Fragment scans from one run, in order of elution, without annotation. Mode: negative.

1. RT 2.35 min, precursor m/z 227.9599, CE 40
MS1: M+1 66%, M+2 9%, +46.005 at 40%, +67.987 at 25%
- Intense (above 20% of base peak): 183.9695
- Moderate (5-20%): 137.9650,160.0628,227.9616

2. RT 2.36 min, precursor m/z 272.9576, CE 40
- Intense (above 20% of base peak): 133.0147,136.9845,204.9743
- Moderate (5-20%): 71.0132,88.9152,176.8995,201.8492

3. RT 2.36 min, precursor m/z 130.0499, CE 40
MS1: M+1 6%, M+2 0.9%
- Intense (above 20% of base peak): 52.2022,55.6748,60.9307,62.3651,63.9038,64.1346,66.4271

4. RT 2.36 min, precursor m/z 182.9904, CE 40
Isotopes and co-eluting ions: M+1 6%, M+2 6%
- Intense (above 20% of base peak): 71.0127,115.0026
- Moderate (5-20%): 94.9161,124.0152,137.0212,138.9063,168.0061

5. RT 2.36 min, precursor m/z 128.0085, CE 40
- Intense (above 20% of base peak): 53.4321,53.7971,61.9109,62.3872,65.0822

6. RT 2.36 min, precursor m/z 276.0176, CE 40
- Intense (above 20% of base peak): 186.0217,217.1052,217.1309,248.0260
- Moderate (5-20%): 102.9483,141.0541,142.0520,230.0107

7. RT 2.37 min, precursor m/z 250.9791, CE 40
- Intense (above 20% of base peak): 50.0479,71.0133,96.9597,115.0039,160.2054,160.9098,160.9835,162.9747,182.9923,183.0279,222.9245,250.9796

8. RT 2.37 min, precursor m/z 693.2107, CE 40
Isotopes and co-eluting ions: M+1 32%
- Intense (above 20% of base peak): 60.0841,74.0090,99.9243,226.8771,300.9729,301.0339,359.1054,432.4004,653.2675

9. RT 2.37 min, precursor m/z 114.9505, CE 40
- Intense (above 20% of base peak): 50.7993,62.3995,62.4029,73.2906,76.4232

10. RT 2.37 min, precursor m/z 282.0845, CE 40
- Intense (above 20% of base peak): 150.0413,215.8652,282.0854
- Moderate (5-20%): 88.0106,108.0201,117.0191,128.0356,133.0156,161.9682,197.9680,207.9745,215.8916,235.9689

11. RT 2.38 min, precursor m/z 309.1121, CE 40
- Intense (above 20% of base peak): 146.0813,309.1153
- Moderate (5-20%): 59.0128,100.1310,159.1625,217.1200,300.9689,301.0021

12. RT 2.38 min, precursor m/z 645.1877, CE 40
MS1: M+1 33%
- Intense (above 20% of base peak): 217.9639,300.9790
- Moderate (5-20%): 70.9524,307.8849,311.2761,482.3524,548.4811

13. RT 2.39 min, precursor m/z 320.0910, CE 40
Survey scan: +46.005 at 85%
- Intense (above 20% of base peak): 79.0785,90.1021,128.0349,157.0621,300.9900

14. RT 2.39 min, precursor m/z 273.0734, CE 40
- Intense (above 20% of base peak): 136.9846,204.9716
- Moderate (5-20%): 79.8726,87.0085,169.0320,186.9586,189.7770,227.0700,235.0362

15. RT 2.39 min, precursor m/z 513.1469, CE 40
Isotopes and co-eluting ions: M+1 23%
- Intense (above 20% of base peak): 216.2453,216.2714,301.0043,513.1511
- Moderate (5-20%): 109.0779,177.7873,300.9727,322.3459

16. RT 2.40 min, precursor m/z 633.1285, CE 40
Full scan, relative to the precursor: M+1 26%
- Intense (above 20% of base peak): 112.0714,125.8823,135.1240,300.9991,459.3804,617.6115,625.0913

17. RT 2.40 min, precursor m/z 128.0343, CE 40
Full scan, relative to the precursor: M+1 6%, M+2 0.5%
- Intense (above 20% of base peak): 52.0294,58.7694,62.3988,62.4019,63.1768,66.3186,66.6096,74.0076,79.9633,117.5805,125.2340

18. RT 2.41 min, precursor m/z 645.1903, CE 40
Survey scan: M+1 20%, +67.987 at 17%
- Intense (above 20% of base peak): 53.8279,62.9532,75.7053,114.5738,121.1799,130.6028,221.6229,221.6448,300.9760

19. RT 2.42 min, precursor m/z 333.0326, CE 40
- Intense (above 20% of base peak): 87.0084,89.0238,200.9912,219.2497,219.2768,300.9875,304.8737,333.0347

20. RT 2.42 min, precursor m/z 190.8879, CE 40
- Intense (above 20% of base peak): 85.0283,87.0075,102.9476,111.0076
- Moderate (5-20%): 129.0182,146.9376

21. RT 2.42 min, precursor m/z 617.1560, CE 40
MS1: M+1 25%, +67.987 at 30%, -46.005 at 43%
- Intense (above 20% of base peak): 72.0673,101.9966,286.3527,300.9446,301.0036,301.0266,362.6671,547.2154

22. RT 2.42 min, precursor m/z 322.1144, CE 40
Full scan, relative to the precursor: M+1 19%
- Intense (above 20% of base peak): 59.0129,71.0131,101.0238,113.0242,300.9970,304.1109,322.1144
- Moderate (5-20%): 70.0311,85.0284

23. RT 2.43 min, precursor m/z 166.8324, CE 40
- Intense (above 20% of base peak): 98.9554,123.0450,138.9278,152.0105,166.8327
- Moderate (5-20%): 95.0131,108.0212,124.0165,139.0044,139.0397,159.1429

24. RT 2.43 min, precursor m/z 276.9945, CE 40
- Intense (above 20% of base peak): 115.0037,214.8994
- Moderate (5-20%): 68.0371,71.0132,79.0850,79.9998,85.9726,87.1084,117.0196,139.0012,158.9972,186.9846,231.2428,264.1736,276.9964

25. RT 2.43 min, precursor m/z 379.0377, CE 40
- Intense (above 20% of base peak): 110.0245,164.1318,174.9570,214.7708,214.8083,214.8576,214.8954,218.1042,243.0642,300.9854,333.0331,341.1121

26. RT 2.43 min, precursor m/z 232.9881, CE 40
- Intense (above 20% of base peak): 96.9691,136.9320,145.0078,188.9472,188.9988,214.9161,232.9862
- Moderate (5-20%): 57.0714,93.0346,96.9594,164.9276

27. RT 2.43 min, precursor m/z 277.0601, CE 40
- Intense (above 20% of base peak): 71.0132,115.0023,117.0193,139.0020,142.9926,218.9915,235.9825

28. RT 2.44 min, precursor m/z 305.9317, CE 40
- Intense (above 20% of base peak): 61.9872,128.0362,143.0460,300.9706,301.0119
- Moderate (5-20%): 98.0004,103.9191,120.0362,160.0080,272.0916

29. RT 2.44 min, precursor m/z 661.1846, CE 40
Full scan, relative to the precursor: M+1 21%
- Intense (above 20% of base peak): 216.5740,300.9916
- Moderate (5-20%): 57.7077,62.3892,110.2394,472.1190

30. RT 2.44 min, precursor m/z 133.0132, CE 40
- Intense (above 20% of base peak): 54.3672,62.3937,62.4461,63.9573,71.8398,77.9785

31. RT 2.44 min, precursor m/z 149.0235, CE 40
- Intense (above 20% of base peak): 55.9950,74.4244,76.7577,79.9667,83.2710,84.1983,84.4680,85.1304,132.5321

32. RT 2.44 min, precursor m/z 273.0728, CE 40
- Intense (above 20% of base peak): 136.9846,204.9724
- Moderate (5-20%): 71.0129,133.0142,204.8971

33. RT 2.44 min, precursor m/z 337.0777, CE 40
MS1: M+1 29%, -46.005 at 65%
- Intense (above 20% of base peak): 65.0985,80.0304,136.8422,172.9774,174.0172,200.9729,278.8893,300.9718,301.0155,337.0812

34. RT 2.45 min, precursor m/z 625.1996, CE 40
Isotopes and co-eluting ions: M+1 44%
- Intense (above 20% of base peak): 107.9063,168.1258,300.9847,323.7545

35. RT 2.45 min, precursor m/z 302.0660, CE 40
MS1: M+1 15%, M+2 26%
- Intense (above 20% of base peak): 136.9857,184.8223,217.1875,217.2135,232.0153

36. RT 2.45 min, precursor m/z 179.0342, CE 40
- Intense (above 20% of base peak): 90.9969,134.9868
- Moderate (5-20%): 59.0126,71.0127,89.0240,92.9948,150.9529,179.0369
- Faint (below 5%): 136.0162

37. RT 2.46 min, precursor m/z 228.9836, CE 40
- Intense (above 20% of base peak): 115.0040,129.0048,138.9648,157.0000,161.0468,182.9539,182.9773,210.9555,212.9357,219.8153
- Moderate (5-20%): 90.8817,104.8965,112.9852,113.0092,117.0194,145.0168,154.9126,154.9605,183.0276,206.9037

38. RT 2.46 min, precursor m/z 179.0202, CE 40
- Intense (above 20% of base peak): 90.9969,134.9869
- Moderate (5-20%): 59.0126,71.0127,87.0086,92.9945,136.0163,150.9531,179.0197
- Faint (below 5%): 89.0240,122.9596

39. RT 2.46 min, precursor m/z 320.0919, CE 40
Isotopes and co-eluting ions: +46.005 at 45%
- Intense (above 20% of base peak): 128.0353,157.0623,202.7950,286.3595,300.9913,320.0966

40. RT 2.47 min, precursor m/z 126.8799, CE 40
- Intense (above 20% of base peak): 54.0145,54.0279,56.0351,57.9646,59.0154,62.0124,62.0371,62.0620,65.9088,66.9049,67.9916,72.0506,72.9706,75.0013,75.0293,77.1017,94.1101,98.0715,107.1215,113.0233,116.8519

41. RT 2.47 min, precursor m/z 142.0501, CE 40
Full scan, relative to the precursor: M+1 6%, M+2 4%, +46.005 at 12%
- Intense (above 20% of base peak): 56.2454,62.4024,100.8270

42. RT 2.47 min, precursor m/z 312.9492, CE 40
- Intense (above 20% of base peak): 134.0470,172.9778,198.9559,217.0037,217.0312,301.0028
- Moderate (5-20%): 99.8537,300.9722

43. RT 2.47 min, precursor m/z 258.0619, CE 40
- Intense (above 20% of base peak): 217.8473,219.8451,221.8421
- Moderate (5-20%): 99.9249,152.0726,159.1315,183.9146,183.9935,203.8345,211.9496,211.9903,258.0646
- Faint (below 5%): 154.8213,169.8882

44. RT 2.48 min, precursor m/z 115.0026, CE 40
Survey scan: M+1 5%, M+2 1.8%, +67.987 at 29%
- Intense (above 20% of base peak): 62.3298,66.8419,69.1243,71.8525,72.4167,73.9030,87.3076

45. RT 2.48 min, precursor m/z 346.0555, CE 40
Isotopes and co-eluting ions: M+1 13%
- Intense (above 20% of base peak): 78.9580,96.9688,300.9971,346.0572
- Moderate (5-20%): 94.8724,134.0476,144.9701

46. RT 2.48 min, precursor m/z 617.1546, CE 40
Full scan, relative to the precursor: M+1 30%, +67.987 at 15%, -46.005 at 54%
- Intense (above 20% of base peak): 51.5367,60.8066,62.3787,76.3622,217.5181,217.5452,300.9975,597.2710

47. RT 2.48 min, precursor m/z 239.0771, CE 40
- Intense (above 20% of base peak): 78.9584,96.9596,102.9564,135.0621

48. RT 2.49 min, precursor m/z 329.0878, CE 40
- Intense (above 20% of base peak): 111.0088,170.9405,191.0217,217.2072,300.9970
- Moderate (5-20%): 59.0127,105.0108,126.9493,167.0356,198.9384,242.2834

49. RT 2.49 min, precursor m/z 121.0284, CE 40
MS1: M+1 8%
- Intense (above 20% of base peak): 121.0285
- Moderate (5-20%): 62.3822,62.3854,72.5709,80.6327,85.6923

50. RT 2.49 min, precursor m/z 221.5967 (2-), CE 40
- Intense (above 20% of base peak): 92.9956,174.9195,192.9312,216.0523,216.0773,301.0031
- Moderate (5-20%): 55.5129,62.3943,63.3554,66.9289,71.0131,76.8650,78.6066,101.5096,108.1516,129.8300,136.9873,176.9353,281.6603,300.9707

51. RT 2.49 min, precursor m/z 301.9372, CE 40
- Intense (above 20% of base peak): 79.0922,99.9254,101.0683,108.0426,136.9852,142.0510

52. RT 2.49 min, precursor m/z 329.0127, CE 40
- Intense (above 20% of base peak): 111.0089,126.9491,191.0208,216.9669,301.0039
- Moderate (5-20%): 61.9876,87.0081,214.9310

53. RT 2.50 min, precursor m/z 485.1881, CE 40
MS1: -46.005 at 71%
- Intense (above 20% of base peak): 146.0676,173.8452,213.8689,213.9120,300.9727,369.0702

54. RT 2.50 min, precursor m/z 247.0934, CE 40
- Intense (above 20% of base peak): 88.0398,216.9733
- Moderate (5-20%): 69.8805,117.0603,165.2166,200.9730

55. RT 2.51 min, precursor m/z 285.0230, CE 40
- Intense (above 20% of base peak): 62.7670,92.1355,115.0034,123.7111,172.9565,173.3750,185.3063,188.5526,196.9565,216.3892,221.6205,282.5220

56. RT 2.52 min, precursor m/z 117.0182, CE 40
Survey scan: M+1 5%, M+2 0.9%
- Intense (above 20% of base peak): 50.1253,62.4656,62.4689,81.7380,90.9974,91.1829,94.0297,100.6214

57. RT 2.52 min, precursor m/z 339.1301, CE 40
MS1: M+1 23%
- Intense (above 20% of base peak): 59.0129,63.9463,215.7573,251.0958,292.9602,300.9771,301.0123,339.1343

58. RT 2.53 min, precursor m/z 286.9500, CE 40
- Intense (above 20% of base peak): 88.1242,89.0174,102.8813,157.0776,198.9707,241.0863,246.9137

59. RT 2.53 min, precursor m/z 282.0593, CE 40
- Intense (above 20% of base peak): 117.0194,150.0413
- Moderate (5-20%): 73.0288,133.0161,202.0496,247.8140

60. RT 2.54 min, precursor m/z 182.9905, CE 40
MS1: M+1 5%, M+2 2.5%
- Intense (above 20% of base peak): 71.0127,115.0026

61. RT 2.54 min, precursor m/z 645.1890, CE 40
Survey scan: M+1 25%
- Intense (above 20% of base peak): 190.9598,300.9956,405.9808,645.1962

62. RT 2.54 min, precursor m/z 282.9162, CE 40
- Intense (above 20% of base peak): 71.0130,126.9478,133.0154,150.0408,170.9396,214.9306,216.1058,216.1324,236.9682
- Moderate (5-20%): 87.0380,119.9177,151.0260

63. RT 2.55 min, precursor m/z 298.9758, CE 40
- Intense (above 20% of base peak): 139.0003,161.0465,186.9553,205.0493,273.0010
- Moderate (5-20%): 54.9541

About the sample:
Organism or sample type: Triticum aestivum
MS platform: Thermo Q Exactive HF-X Orbitrap
Preparation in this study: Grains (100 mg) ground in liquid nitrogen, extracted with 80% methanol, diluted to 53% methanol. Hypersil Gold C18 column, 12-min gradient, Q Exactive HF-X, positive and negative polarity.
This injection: extract: 80% methanol; strain: Zhoumai 22; method: negative polarity, C18; material: grain; sample source: wheat grains
Dataset: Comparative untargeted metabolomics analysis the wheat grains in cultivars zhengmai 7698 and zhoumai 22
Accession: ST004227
